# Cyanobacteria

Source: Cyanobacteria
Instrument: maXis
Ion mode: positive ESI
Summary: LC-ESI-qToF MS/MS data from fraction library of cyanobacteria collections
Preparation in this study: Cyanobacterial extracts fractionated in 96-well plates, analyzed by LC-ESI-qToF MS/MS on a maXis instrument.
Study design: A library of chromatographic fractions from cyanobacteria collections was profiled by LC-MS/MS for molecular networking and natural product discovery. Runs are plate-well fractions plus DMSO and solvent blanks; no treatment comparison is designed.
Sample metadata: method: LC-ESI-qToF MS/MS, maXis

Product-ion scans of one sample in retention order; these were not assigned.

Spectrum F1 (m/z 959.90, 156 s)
strong (>30%): 959.96
medium (5-30%): 187.06 672.70 757.72 761.69 763.12 816.85 854.69 896.03 958.01

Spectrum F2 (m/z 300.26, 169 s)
strong (>30%): 300.28
medium (5-30%): 133.10 162.97 170.56 216.97 220.93 222.01 235.17 242.98 276.01

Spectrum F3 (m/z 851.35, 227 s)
strong (>30%): 437.19
medium (5-30%): 171.66 226.96 235.42 319.15 438.19 723.68 753.17 806.93 807.99

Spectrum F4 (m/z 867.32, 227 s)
strong (>30%): 453.17 454.17
medium (5-30%): 454.09 455.17 563.88 591.76 723.88 748.03 783.78 816.71

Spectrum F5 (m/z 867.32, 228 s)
strong (>30%): 453.17 454.17
medium (5-30%): 397.52 425.66 437.19 455.17 692.80 720.74 727.82 744.84

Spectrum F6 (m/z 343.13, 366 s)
strong (>30%): 343.15
medium (5-30%): 180.98 187.01 214.92 220.21 236.72 263.15 265.02 280.96 300.15

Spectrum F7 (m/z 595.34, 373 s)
strong (>30%): 595.38
medium (5-30%): 142.07 171.06 286.58 288.92 304.00 326.82 377.02 536.98 595.25

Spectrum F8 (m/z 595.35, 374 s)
strong (>30%): 595.38
medium (5-30%): 200.10 211.25 215.09 288.19 432.20 564.85
weak (<5%): 354.87 537.45 579.04

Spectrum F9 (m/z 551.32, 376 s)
strong (>30%): 551.35
medium (5-30%): 75.89 112.81 155.07 273.12 279.02 282.91 479.26 527.00 551.44

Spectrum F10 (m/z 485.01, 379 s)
strong (>30%): 447.07 448.07 449.07 450.06 483.05 485.04
medium (5-30%): 188.06 238.04 451.06 482.25

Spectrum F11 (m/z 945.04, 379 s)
strong (>30%): 447.07 449.07 483.04 485.04 487.04
medium (5-30%): 450.07 451.07 484.05 486.04 488.04

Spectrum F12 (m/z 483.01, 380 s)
strong (>30%): 447.07 449.06 450.07 483.04
medium (5-30%): 133.09 134.10 179.00 202.07 425.09 448.08

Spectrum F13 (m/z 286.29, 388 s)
strong (>30%): 286.31
medium (5-30%): 179.05 206.53 207.11 211.03 220.94 228.19 255.10 268.30 284.29

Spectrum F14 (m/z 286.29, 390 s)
strong (>30%): 286.31
medium (5-30%): 72.45 134.42 135.00 220.93 228.92 232.10 249.14 277.92 284.30

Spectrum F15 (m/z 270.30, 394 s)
strong (>30%): 270.32
weak (<5%): 99.63 155.18 160.50 186.91 205.32 222.95 235.09 270.25 270.39

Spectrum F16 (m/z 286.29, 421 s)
strong (>30%): 286.31
medium (5-30%): 190.14 218.12 220.93 222.91 250.09 251.03 268.30 284.33 286.21

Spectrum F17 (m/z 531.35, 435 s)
strong (>30%): 531.39
medium (5-30%): 226.95 326.89 363.29 396.88 448.81 466.88 468.54 496.85 529.34

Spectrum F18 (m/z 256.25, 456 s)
strong (>30%): 256.27
medium (5-30%): 130.97 145.10 173.15 201.12 207.18 208.62 211.20 227.12 230.08

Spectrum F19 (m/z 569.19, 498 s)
strong (>30%): 569.23
medium (5-30%): 206.26 226.95 245.43 362.92 403.03 437.82 511.25 531.90 546.53

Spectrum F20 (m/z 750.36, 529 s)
strong (>30%): 709.38 710.38 711.38
medium (5-30%): 200.96 226.95 653.32 693.34 695.35 711.86 712.39

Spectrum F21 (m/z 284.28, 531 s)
strong (>30%): 284.30
medium (5-30%): 103.06 109.11 127.88 161.14 181.10 233.24 246.76 251.66 253.63

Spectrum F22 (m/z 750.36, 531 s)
strong (>30%): 709.38 710.38 711.38 712.37
medium (5-30%): 230.15 256.54 262.92 697.32 732.79 750.54

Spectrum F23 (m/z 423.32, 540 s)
strong (>30%): 423.34
medium (5-30%): 89.14 220.94 226.95 262.29 271.43 288.92 321.25 341.19 421.23

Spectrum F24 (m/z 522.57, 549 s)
strong (>30%): 522.60
weak (<5%): 145.64 270.31 320.18 463.53 484.00 489.80 507.49 515.22 522.72

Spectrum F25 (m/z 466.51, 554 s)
strong (>30%): 466.53
medium (5-30%): 166.09 186.95 262.93 263.14 274.27 331.84 463.30 466.31 466.64

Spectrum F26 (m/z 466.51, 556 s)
strong (>30%): 466.53
medium (5-30%): 214.25 241.99 242.27
weak (<5%): 285.18 313.13 329.25 366.30 381.34 466.33

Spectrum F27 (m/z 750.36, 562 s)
strong (>30%): 709.38 710.38 711.38
medium (5-30%): 226.96 712.38
weak (<5%): 106.95 430.92 693.35 713.38 750.40

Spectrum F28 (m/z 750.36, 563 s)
strong (>30%): 709.38 710.39 711.38
medium (5-30%): 693.36 712.38
weak (<5%): 226.95 424.95 654.34 694.35 713.39

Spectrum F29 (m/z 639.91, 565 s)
strong (>30%): 54.73 226.95 283.26 288.92 289.16 306.88 337.27 475.55 606.39 639.94

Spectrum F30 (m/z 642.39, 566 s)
strong (>30%): 642.43
medium (5-30%): 158.97 218.10 226.96 298.17 342.70 358.30 639.95 640.45 642.27
